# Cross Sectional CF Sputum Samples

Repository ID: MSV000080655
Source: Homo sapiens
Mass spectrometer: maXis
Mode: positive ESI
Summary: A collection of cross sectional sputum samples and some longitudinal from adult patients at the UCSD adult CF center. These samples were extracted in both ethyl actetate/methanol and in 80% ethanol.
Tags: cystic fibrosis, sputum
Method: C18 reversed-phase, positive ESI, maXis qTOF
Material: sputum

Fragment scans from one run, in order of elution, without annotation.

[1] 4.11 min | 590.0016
589.9963 47
233.1393 41
227.1615 30
215.1295 25
201.1115 44
166.0735 29
159.0804 24
129.0868 100
120.0629 33
86.0785 26

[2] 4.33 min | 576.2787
576.2773 100
430.2077 43
429.2070 79
383.2002 24
316.1201 76
298.1089 29
185.1529 19
179.0283 19
159.0790 20
86.0766 30

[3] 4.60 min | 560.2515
370.9688 16
301.1493 25
258.1574 18
244.1235 20
217.1294 18
187.0775 32
167.0668 34
159.0786 100
120.0649 32
110.0538 26

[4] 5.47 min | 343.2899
241.2251 16
240.2234 100
183.1607 34
165.1514 12
150.0679 8
145.0927 7
135.0610 7
105.0134 12
93.0507 6
85.0777 7

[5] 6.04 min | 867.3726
583.3061 6
465.2960 6
455.1698 21
454.1718 34
453.1634 100
437.1905 10
425.7255 6
410.4467 6
329.1511 6
98.0412 6

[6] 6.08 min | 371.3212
331.2098 9
280.2543 13
269.2573 17
268.2553 100
246.7580 8
173.9785 11
165.1463 10
150.1824 10
109.0827 9
103.0206 9

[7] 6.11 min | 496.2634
439.2035 22
438.1914 52
437.1893 79
324.2489 24
311.2516 100
297.1723 18
237.2102 21
203.0122 18
170.9760 19
109.0827 19

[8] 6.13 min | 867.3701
456.1673 4
455.1645 12
454.1674 24
453.1644 100

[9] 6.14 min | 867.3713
455.1616 18
454.1670 25
453.1645 100
437.1882 6

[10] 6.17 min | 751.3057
602.1955 10
595.8171 11
531.7531 10
490.2782 20
438.1954 27
437.1898 100
354.1407 13
337.1018 13
215.1302 10
136.0627 26

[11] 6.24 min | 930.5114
817.4464 13
541.2293 14
517.3080 46
516.3063 100
471.3967 13
457.2267 15
447.9023 13
429.1741 12
263.1322 13
120.0664 20

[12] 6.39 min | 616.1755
616.1732 100
558.1663 14
557.1606 45
543.1314 15
457.2281 17
338.2685 13
337.2700 23
282.2741 23
188.1352 12
104.0890 14
